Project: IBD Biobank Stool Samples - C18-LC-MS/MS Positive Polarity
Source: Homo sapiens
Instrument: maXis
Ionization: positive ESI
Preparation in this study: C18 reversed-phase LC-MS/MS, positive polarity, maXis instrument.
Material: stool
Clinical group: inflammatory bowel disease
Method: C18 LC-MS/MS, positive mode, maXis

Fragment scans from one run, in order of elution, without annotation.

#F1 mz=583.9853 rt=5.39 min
110.0704:249 129.1013:250 130.0859:282 143.1174:999 147.1111:342 157.1365:163 159.0768:219 169.1315:169 171.1129:218 175.1163:158 180.1037:163 187.0677:324 199.1055:172 201.1224:178 208.0636:176 215.1312:144 217.1335:144 221.1246:169 225.1005:146 228.1361:137 229.1183:517 247.1124:178 248.1605:233 300.1555:348 301.1544:189 304.1300:153 330.1749:140 340.1259:398 343.1642:166 345.2110:373 346.2177:172 369.1736:164 435.2029:161 453.2082:169 488.2033:184 527.7593:166

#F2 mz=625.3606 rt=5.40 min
110.0684:22 177.0682:21 247.9405:23 249.1606:19 267.9397:21 269.9357:18 270.9139:25 274.9318:20 291.9355:22 292.9353:27 297.1200:18 301.1538:18 329.9654:18 331.9474:29 344.1757:20 351.9570:18 393.9720:56 413.9753:48 415.9675:30 455.9888:43 457.9805:18 468.2490:43 475.9984:48 476.9858:20 477.9878:74 540.0057:157 541.0012:43 558.0154:67 559.0150:24 593.3271:51 594.3298:17 622.0273:999 622.1084:28 623.0312:299 623.1237:20 623.2194:20

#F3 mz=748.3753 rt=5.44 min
120.0795:22 126.0873:22 129.0991:33 137.0536:14 138.0871:15 155.0686:13 173.0745:10 177.0491:13 180.0983:999 181.1010:156 181.1338:19 182.0736:13 182.1024:22 185.0888:13 187.0796:12 187.1443:11 201.1239:17 243.1229:11 268.0766:12 286.1388:13 301.0970:13 305.1783:155 306.1818:24 307.1836:13 417.1533:10 444.2042:122 445.2110:30 446.2063:11 502.2292:11 528.1651:10 596.2473:11 603.2278:11 605.3093:12 633.2744:12 729.1792:10 748.3791:13

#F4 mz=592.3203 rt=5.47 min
120.0808:13 121.0638:12 126.0910:25 166.0858:39 178.0863:13 180.1009:34 185.1642:21 213.1589:26 285.1598:13 303.1688:25 312.2279:14 327.1672:19 343.1642:175 344.1716:139 345.1801:616 346.1832:82 456.1100:14 466.2310:11 468.2478:11 469.2499:22 470.2646:999 471.2664:144 592.3210:15

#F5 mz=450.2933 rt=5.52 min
93.0435:103 94.0519:95 105.0681:95 110.0701:436 121.0587:93 128.0704:110 129.0834:99 133.0749:95 156.0758:265 180.1015:116 182.1213:108 186.1375:96 191.0702:93 238.0606:93 240.1137:96 257.1955:93 259.0845:173 263.1089:108 271.0055:102 286.1409:117 306.1960:119 309.2295:96 331.2063:112 337.2445:98 353.2133:98 363.6829:105 382.1135:96 404.2896:655 405.2890:125 406.2930:160 409.1249:93 430.3311:484 431.3327:218 434.1340:100 435.1862:110 450.2940:999

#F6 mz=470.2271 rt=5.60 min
110.0714:68 133.0635:61 145.0287:63 164.1103:63 166.0833:60 167.0877:62 170.1100:74 203.1162:61 215.8857:68 226.1899:62 243.1023:68 251.1537:62 259.1756:68 273.1201:63 274.1213:62 285.1190:82 286.0970:61 294.2010:74 309.1246:106 317.1510:141 318.0429:89 324.2134:70 327.1284:99 337.0729:61 344.0720:62 345.1418:999 346.1432:323 347.1380:82 359.0500:64 364.1755:94 366.1393:74 388.1716:61 432.1854:72 434.1208:63 467.0612:65 468.3094:87

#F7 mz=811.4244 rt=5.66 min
129.0980:73 143.1172:123 155.0700:75 159.0795:88 177.1025:64 180.1009:101 199.1072:87 201.1150:74 217.1168:999 218.1217:80 229.1103:84 252.1312:63 257.0918:84 259.0940:79 267.1806:74 288.1588:112 289.1613:80 292.0977:68 300.1505:78 301.1525:87 349.1456:63 360.1540:93 399.2227:99 428.2357:76 433.2026:69 466.7477:105 534.1778:77 566.3108:81 567.2888:88 574.7878:72 669.2646:67 694.3849:65 710.8446:68 711.3217:67 791.4210:64 808.4554:83

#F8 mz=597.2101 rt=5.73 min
117.0684:165 121.0623:388 122.0659:114 151.0342:111 164.0674:200 180.0956:238 187.0347:263 219.1383:115 241.0893:144 251.0637:193 252.0643:123 258.1065:140 261.0860:119 279.0609:385 297.0684:999 299.0763:114 300.1401:115 313.0998:139 323.0485:676 324.0510:283 325.0557:134 345.1722:215 349.1906:107 361.2458:114 376.1031:133 387.2031:114 434.1568:206 437.2010:116 470.2523:255 471.2496:116 520.1502:127 531.3025:114 540.3596:114 580.1224:151 595.2589:107 595.3341:190

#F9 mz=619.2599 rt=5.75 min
125.9879:75 126.0870:65 186.9600:106 206.9662:75 268.9848:62 269.9306:77 274.9205:82 289.9399:75 290.9201:78 311.1251:68 329.1049:115 329.9525:65 331.9448:149 332.0113:66 332.9370:77 333.9430:68 336.9388:69 349.9612:100 351.9564:114 352.9384:105 371.9612:99 373.9578:83 391.9700:69 393.9630:281 395.9600:123 413.9680:149 415.9655:100 455.9753:204 456.0421:79 475.9811:391 477.9790:421 495.9822:68 539.9949:999 540.9971:182 558.0057:327 619.2589:71

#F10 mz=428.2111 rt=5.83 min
113.1066:113 126.0221:302 127.0901:115 129.0991:161 137.0937:139 165.0896:999 166.0922:210 167.0799:119 168.0758:105 172.1356:103 177.1104:108 180.1004:108 187.0426:123 188.1088:111 191.0509:124 195.0944:108 203.1101:153 235.0309:105 264.1403:105 266.2132:102 267.0799:157 287.0474:108 288.0487:102 291.1608:105 303.1461:123 304.0654:113 313.2094:144 348.1943:116 360.1016:155 362.6673:110 402.0991:103 409.0550:144 409.2092:111 413.2643:111 424.1378:113 425.2409:105

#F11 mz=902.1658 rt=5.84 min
129.1012:368 130.1062:132 155.0705:288 170.1385:132 173.1272:999 174.1331:153 180.1011:253 185.0813:177 185.1635:179 201.1229:739 213.1614:281 214.1580:147 215.1398:275 216.1077:151 217.0848:195 256.1811:141 266.1290:132 303.1606:188 314.2076:830 347.1910:141 356.2420:153 370.2444:195 374.1741:141 385.2712:141 412.1419:140 414.2778:378 475.3110:132 485.2073:141 500.3087:173 560.6506:151 584.3705:171 595.2445:141 615.2838:166 622.5581:134 659.3166:194 746.3940:151

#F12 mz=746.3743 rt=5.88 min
110.0684:83 120.0783:177 122.0984:80 124.0388:79 126.1017:87 128.1051:79 129.1015:112 136.0742:148 141.1059:82 150.0912:137 155.0837:83 172.0771:84 180.1012:999 202.0804:84 229.1232:131 249.1600:88 259.1326:84 275.1760:189 287.1320:116 293.1894:89 319.1192:104 356.1971:92 428.0796:83 438.4771:102 444.2152:102 445.2190:90 454.1886:84 469.2377:91 514.1759:102 544.1642:100 574.0401:84 592.2850:80 618.2708:90 742.3378:96 744.3684:82 746.3715:321

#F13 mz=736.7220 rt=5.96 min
104.0506:245 120.0794:582 136.0796:243 155.0705:527 157.1077:238 175.1157:348 183.1493:504 184.1487:234 201.1236:211 211.1436:346 215.1382:814 217.1333:360 227.1739:227 232.1406:277 235.1091:367 244.1267:346 245.0775:385 245.1274:490 257.1016:225 258.1400:238 316.1680:474 340.1812:371 341.1890:229 343.1685:254 344.1516:280 358.2103:820 441.2940:282 446.2664:314 455.2122:500 478.8368:238 486.3022:263 533.3040:433 680.3703:999 681.3792:236 683.3704:302 712.3764:257

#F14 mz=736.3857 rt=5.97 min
102.0561:326 110.0705:247 120.0808:591 129.1000:440 136.0740:430 158.0929:334 182.0919:311 183.1467:806 197.1285:475 201.1211:406 211.1418:561 215.1379:851 217.0849:383 226.1208:430 229.0971:302 244.1267:574 245.0736:274 245.1280:559 298.1557:260 300.1325:270 316.1606:596 333.1891:509 342.1787:247 358.2121:999 359.2175:326 420.1790:247 422.2340:307 446.2705:270 450.1626:267 455.2154:633 533.3116:705 536.8056:262 572.3238:314 601.3304:349 617.3328:274 680.3729:952

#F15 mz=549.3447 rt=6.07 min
120.0793:37 126.0637:37 138.1019:47 162.1022:37 164.0669:41 172.0625:44 182.0891:38 183.1555:38 191.0669:39 227.1086:72 227.1535:65 235.1212:38 277.1534:43 282.1718:38 299.1757:506 300.1805:999 301.1871:140 302.1793:50 346.1361:38 353.2393:44 357.2142:42 393.1098:48 401.7046:38 424.2581:109 425.2653:175 426.2695:95 458.2961:48 511.1841:49 511.2903:43 511.9783:40 512.1914:75 515.4022:51 529.1192:38 530.2017:53 547.3224:60 549.3377:239

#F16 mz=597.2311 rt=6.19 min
121.0660:451 122.0690:65 131.0519:53 133.0318:64 135.0454:137 136.0525:156 137.0611:65 147.0439:79 151.0421:59 161.0264:83 163.0398:514 164.0456:50 164.0730:106 180.1012:72 187.0421:288 223.0799:67 250.0654:48 251.0688:80 269.0936:73 271.0975:54 279.0702:167 287.1112:49 295.0632:57 297.0787:999 298.0833:276 299.1263:52 300.1255:204 323.0604:82 369.2032:65 382.7020:54 387.2096:109 434.1660:519 435.1717:148 461.1504:58 562.1332:54 597.2355:179

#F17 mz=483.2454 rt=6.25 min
77.9788:108 104.1091:458 108.0897:116 119.0880:186 145.0815:120 151.1166:115 168.1019:183 175.1158:112 178.0503:173 184.0771:579 185.0808:168 187.1400:115 195.1172:110 203.1901:112 208.0928:123 214.1464:118 237.1647:124 253.0661:110 253.1441:999 254.1511:263 255.0700:126 271.1803:116 275.1588:184 287.1225:149 293.1449:173 295.1649:116 307.1341:141 307.1720:191 309.1383:129 333.2178:110 335.1837:162 373.2813:121 400.2277:108 464.2739:123 465.3096:128 481.2727:136

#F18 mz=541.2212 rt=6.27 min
59.9379:128 98.9712:111 107.0884:150 120.0770:114 125.0950:129 149.0926:119 160.0760:124 170.0862:124 173.0778:119 210.0712:111 223.1019:119 253.1306:116 272.0936:124 273.0880:108 305.1848:113 306.0639:113 326.1668:110 337.0909:114 338.1500:114 347.1941:121 360.1424:114 369.1830:162 399.1853:113 405.1606:114 422.0450:118 432.9729:128 435.1870:131 448.1632:131 463.1913:165 474.1733:113 481.1991:290 482.2028:121 483.2136:114 523.2101:134 526.1201:114 541.2186:999

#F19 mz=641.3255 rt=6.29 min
120.0758:134 129.0993:49 142.1182:78 143.1143:55 169.1258:51 187.1359:368 188.1375:62 199.0994:54 217.1105:999 218.1138:166 221.1230:68 234.1144:76 245.1188:256 246.1230:97 262.1087:151 267.1398:75 287.1560:51 295.1389:59 314.1349:79 316.1755:95 361.1692:61 377.0641:71 381.1811:53 392.1829:110 395.0721:58 409.1746:89 461.2048:95 478.2235:77 489.2118:56 506.2215:110 507.2220:50 542.2316:50 608.2696:67 625.2911:85 636.2643:68 638.2670:56

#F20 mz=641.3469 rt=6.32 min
120.0826:205 122.0631:137 129.1015:102 136.0780:128 137.0575:86 155.0688:124 158.0434:110 171.2189:89 187.1415:446 217.0832:97 217.1193:999 218.1258:157 242.0427:88 245.1296:305 246.1297:126 262.1180:140 361.1856:173 364.1645:130 377.0778:161 381.1805:120 392.2006:124 395.0948:124 409.1852:201 458.2242:95 461.2126:101 461.2417:97 462.2182:107 471.1946:93 503.2235:94 506.2380:187 507.2504:104 515.1978:111 608.2816:106 610.2947:87 625.3181:120 638.2251:105

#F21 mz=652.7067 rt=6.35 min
129.1003:999 130.1051:227 173.1284:201 181.1034:169 183.1107:201 187.1473:201 195.1098:264 197.1296:169 200.1396:312 214.1160:267 217.1187:220 228.1337:225 229.1208:259 242.1863:182 252.1362:179 259.0842:183 300.1544:180 311.1642:436 312.1594:320 313.2179:216 342.2310:185 357.2106:167 375.2206:719 385.2082:191 393.2148:167 410.2356:392 442.7663:183 443.2159:208 475.3055:256 481.2722:203 482.2773:217 499.2832:507 514.2493:169 575.3354:172 619.2072:169 642.3478:240

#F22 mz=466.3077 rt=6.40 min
105.0664:78 145.0980:120 147.1129:103 157.0976:121 158.0781:413 159.1126:128 161.1277:72 169.0962:81 175.1447:80 183.1120:96 185.1294:121 199.1437:292 201.1599:74 209.1289:320 210.1091:74 210.1312:78 211.1429:164 213.1599:261 223.1427:98 225.1581:135 227.1380:371 227.1739:189 229.1546:135 241.1560:110 241.1904:97 243.1714:99 295.2001:90 295.2382:89 319.2362:415 320.2399:102 337.2461:799 338.2498:270 412.2770:999 413.2798:204 414.2762:81 430.2886:92

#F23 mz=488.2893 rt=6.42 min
138.0996:65 147.0680:59 162.0614:58 175.9427:83 180.0911:83 189.0937:124 193.0944:60 199.1095:64 210.9542:64 213.1627:63 217.1118:70 229.1612:66 231.1848:80 256.1289:59 287.1675:70 292.2455:70 293.9368:58 303.1651:63 314.6727:67 321.1620:63 328.1242:60 333.1409:66 338.1358:61 339.2492:69 383.2032:60 391.1193:71 393.0755:68 401.1441:70 405.0911:63 412.1790:58 413.2550:135 415.2780:64 452.2741:64 470.2716:135 471.2789:90 488.2883:999

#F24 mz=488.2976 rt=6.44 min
123.0467:121 124.0343:114 135.0912:114 149.0976:119 159.0971:110 183.0910:136 191.1087:177 199.0765:112 201.0558:128 201.0897:131 203.1073:128 211.0532:110 236.9578:126 251.2073:117 269.2348:108 273.9026:108 292.1216:108 299.0967:124 316.0620:112 335.2362:112 359.0837:115 367.2134:112 405.0982:115 409.0887:108 410.1951:117 412.2712:112 413.2679:178 428.3345:112 435.0622:124 436.2734:114 436.4356:108 437.3081:110 467.6887:115 471.2854:136 486.3514:119 488.2955:999

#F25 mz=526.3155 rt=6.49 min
94.0752:98 121.1011:77 136.9297:85 137.0647:87 147.1140:100 154.0506:267 160.0540:79 164.1207:77 180.0992:140 199.1511:117 201.1588:132 213.1652:117 219.0871:90 232.0665:182 233.1882:138 259.1776:80 268.1371:102 287.1323:76 299.2484:78 300.0536:79 309.2559:152 318.1685:79 337.2520:94 342.1652:77 349.0718:77 355.2613:133 356.2725:96 359.1221:76 386.1227:82 395.6759:82 472.2614:85 483.2317:999 484.2368:405 484.5215:111 485.2769:78 526.3143:100

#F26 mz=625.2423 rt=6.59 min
121.0611:149 137.0569:36 175.0352:40 201.0511:139 233.0554:67 237.0860:36 265.0811:107 279.0942:39 293.0745:244 294.0767:60 297.1057:80 307.0904:485 308.0927:134 323.0848:69 325.1008:999 326.1032:264 327.1087:53 331.9435:59 351.0792:603 352.0824:121 353.0826:35 393.9586:67 395.9611:36 413.9700:51 415.9661:46 455.9744:72 462.1794:266 463.1874:62 475.9875:36 477.9796:104 478.9801:43 539.9955:188 540.9952:55 558.0092:57 622.0176:845 623.0198:409

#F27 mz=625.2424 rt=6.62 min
121.0638:74 164.0683:51 201.0494:118 233.0544:64 247.0751:34 265.0815:68 279.0929:49 292.0691:45 293.0758:147 294.0760:37 297.1061:55 307.0904:286 308.0952:68 310.0762:45 323.0839:58 324.0869:35 325.1006:756 326.1035:232 331.9469:64 351.0788:442 351.9582:29 352.0844:116 393.9553:35 395.9571:33 413.9725:45 455.9791:42 462.1825:135 463.1862:45 475.9803:42 477.9807:77 539.9929:145 540.9986:83 558.0097:73 559.0076:35 622.0168:999 623.0195:435

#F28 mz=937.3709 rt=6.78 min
99.0465:105 102.0595:117 109.0427:108 121.0625:102 121.1250:99 155.0720:341 164.0746:99 173.0821:128 182.0784:106 187.1123:100 191.0729:103 206.0242:120 227.1695:159 263.0747:152 349.0998:128 355.1735:99 375.0950:148 388.1172:99 471.1419:323 472.1460:124 512.1717:146 538.1508:199 539.1503:171 597.2973:100 600.1913:105 634.2100:229 635.2080:226 675.2241:171 771.2916:289 771.4029:99 772.2997:193 799.2866:999 800.2903:555 801.2866:292 802.2969:117 806.3373:100

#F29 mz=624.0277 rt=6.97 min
125.9877:16 186.9604:11 289.9360:20 290.9252:14 291.9343:15 292.9163:16 331.9438:15 333.9422:15 349.9640:13 351.9530:18 352.9382:15 353.9520:13 373.9569:17 393.9655:45 395.9646:11 413.9704:35 415.9670:29 455.9797:19 475.9869:57 477.9808:60 539.9984:178 541.0012:12 558.0114:44 559.0117:12 622.0215:999 624.0291:36

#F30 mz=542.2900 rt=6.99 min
77.8897:37 103.0362:170 107.0839:32 150.1163:44 154.0531:47 162.1118:999 162.1631:36 163.1158:118 180.1009:46 183.1097:43 192.0579:35 209.1307:38 225.1718:39 227.1336:46 227.1755:52 236.0896:57 278.1486:40 319.2434:45 331.0693:43 337.2502:49 338.2505:36 339.1758:114 351.0663:30 381.1775:81 404.2506:32 423.3288:38 429.2031:42 446.1146:46 464.0874:47 483.2133:108 484.2317:31 490.2965:81 492.0834:107 510.0913:188 528.1074:166 542.2885:35

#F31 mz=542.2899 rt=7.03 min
97.0363:112 103.0358:143 135.1190:117 136.0366:182 145.0240:112 145.1000:180 162.1128:999 163.1150:200 173.1308:175 183.1293:122 233.1182:117 236.0905:180 254.1966:172 255.1747:162 277.2162:125 293.1854:185 317.2229:186 318.2179:125 335.2354:242 336.2379:212 353.2413:174 355.2299:119 359.0653:135 381.1771:155 410.6665:125 426.3664:117 436.0841:115 456.0892:166 483.2236:131 484.2144:149 485.2276:202 488.2644:185 492.0757:363 506.2906:162 510.0925:566 528.1027:536

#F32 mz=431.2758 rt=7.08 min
99.8743:93 108.0877:96 119.0860:116 120.0793:96 121.1031:93 149.1340:96 158.0333:89 173.1359:89 183.0560:112 185.9802:109 190.0850:109 209.1084:94 215.1795:96 216.0230:98 223.0708:103 223.1658:119 227.1776:103 237.1536:119 244.1302:112 245.8769:89 247.1221:101 255.1767:99 264.2127:91 292.9409:103 295.0949:91 331.0833:132 331.2085:107 335.1706:132 351.9330:107 359.2195:126 366.1127:99 373.1213:94 390.0301:94 396.2216:116 419.0915:96 431.2758:999

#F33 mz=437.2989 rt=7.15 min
107.1044:140 109.1070:114 120.0467:117 124.0757:135 125.0933:220 138.1273:200 145.1077:150 168.0887:140 175.0689:121 204.1746:380 216.2130:114 222.1841:124 224.1647:166 258.1860:142 267.2060:658 268.2149:124 275.2150:210 276.1953:999 277.2008:451 285.1793:119 296.1340:130 302.8763:122 314.0650:122 321.2135:243 322.2184:194 324.1598:124 331.2133:175 339.2266:338 340.2298:140 341.1067:122 369.2496:115 393.9973:115 401.0875:157 401.2721:119 419.2841:143 435.1908:124

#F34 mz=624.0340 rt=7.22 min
206.9710:12 245.9369:17 269.9380:11 289.9405:14 292.9185:14 309.9492:10 331.9496:25 351.9626:24 353.9544:10 391.9719:13 393.9712:43 411.9791:15 413.9773:21 415.9715:31 455.9882:29 475.9882:17 477.9891:68 540.0046:143 540.0693:10 541.0112:35 558.0153:37 558.0768:17 622.0285:999 624.0327:33

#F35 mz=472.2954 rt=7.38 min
95.0984:82 98.0223:82 121.9934:92 126.0821:76 129.0952:78 132.0820:88 146.0387:76 149.0956:86 151.9807:75 156.9261:81 159.1127:140 172.9557:80 173.1310:81 177.8416:92 178.0298:76 182.0840:101 193.0924:83 218.1199:81 228.1147:91 246.0712:121 251.0561:96 261.0523:78 262.1133:72 277.2149:75 289.0545:75 332.1381:85 337.1929:90 353.2122:78 355.2137:77 368.0119:87 385.1841:75 397.2702:120 424.2820:75 454.2834:106 455.2982:76 472.2937:999

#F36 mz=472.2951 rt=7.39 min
93.0720:133 95.0837:101 121.0796:97 133.0996:83 154.9479:86 161.1499:102 165.0720:94 173.1362:109 184.0905:98 205.0411:83 213.1578:81 215.1737:87 220.0836:138 224.0307:83 225.1657:91 229.0750:83 231.0316:91 264.1866:90 265.2312:81 287.2022:87 291.1468:91 303.1041:88 313.9798:83 320.0991:93 334.0318:83 361.2444:81 397.2590:84 398.1139:84 410.2983:90 421.7433:93 426.3358:93 453.8626:83 454.2862:95 454.3004:83 455.2850:114 472.2959:999

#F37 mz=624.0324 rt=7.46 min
186.9597:12 206.9651:15 269.9361:12 287.9484:20 290.9316:19 309.9490:14 329.9606:11 331.9554:29 336.9448:16 349.9658:16 351.9581:23 352.9421:14 354.9425:12 393.9712:39 413.9754:38 414.9635:11 415.9731:28 455.9870:54 457.9843:19 475.9917:41 477.9869:53 478.9793:14 540.0052:165 541.0067:23 558.0157:56 559.0201:10 621.9233:11 621.9556:16 622.0292:999 624.0355:37

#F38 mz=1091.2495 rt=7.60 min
95.0473:126 99.0438:173 102.0695:140 141.0590:158 143.0664:140 155.0689:360 165.0539:122 168.0707:142 171.1123:132 173.0836:207 179.0070:134 185.1203:120 187.1056:999 205.1049:126 209.0852:126 213.1146:211 217.1054:128 225.1568:130 235.1133:132 263.1443:120 298.1380:122 316.1485:175 423.2117:132 436.0372:122 445.2795:140 514.2495:126 514.3287:130 573.2307:134 642.2123:134 681.4039:148 722.7817:132 757.3714:122 784.4053:154 788.7952:126 844.2695:134 991.5272:120

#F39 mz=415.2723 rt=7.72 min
93.0656:198 107.0828:220 109.0983:223 119.0818:378 121.0976:302 133.0988:300 135.1127:509 137.0919:148 145.0970:335 147.1127:511 149.1276:279 161.1273:242 163.1432:161 175.1418:198 187.1430:179 195.1316:145 201.1599:221 209.1501:150 215.1771:181 219.1707:137 221.1531:153 225.1597:220 229.1881:150 235.1662:156 243.2061:215 247.1676:180 249.1774:294 261.1786:323 276.1925:143 295.1982:199 322.2509:142 339.2595:273 357.2706:999 358.2726:425 413.2546:136 415.2732:869

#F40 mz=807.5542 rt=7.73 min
155.0639:39 175.0889:25 199.0880:23 202.1609:26 229.0370:22 243.1522:22 244.9097:25 248.1899:24 259.0567:22 340.1492:25 358.2672:24 362.1469:23 376.1145:22 381.3069:23 392.3652:25 397.2231:24 400.3192:24 413.2559:169 414.2612:41 414.9305:30 415.2723:999 415.8644:25 416.1055:25 416.2752:292 417.2837:40 418.2873:24 432.1806:24 433.2860:31 434.2888:27 436.1650:24 440.6516:23 519.2029:40 665.8304:24 672.4067:23 709.1510:26 789.5393:24
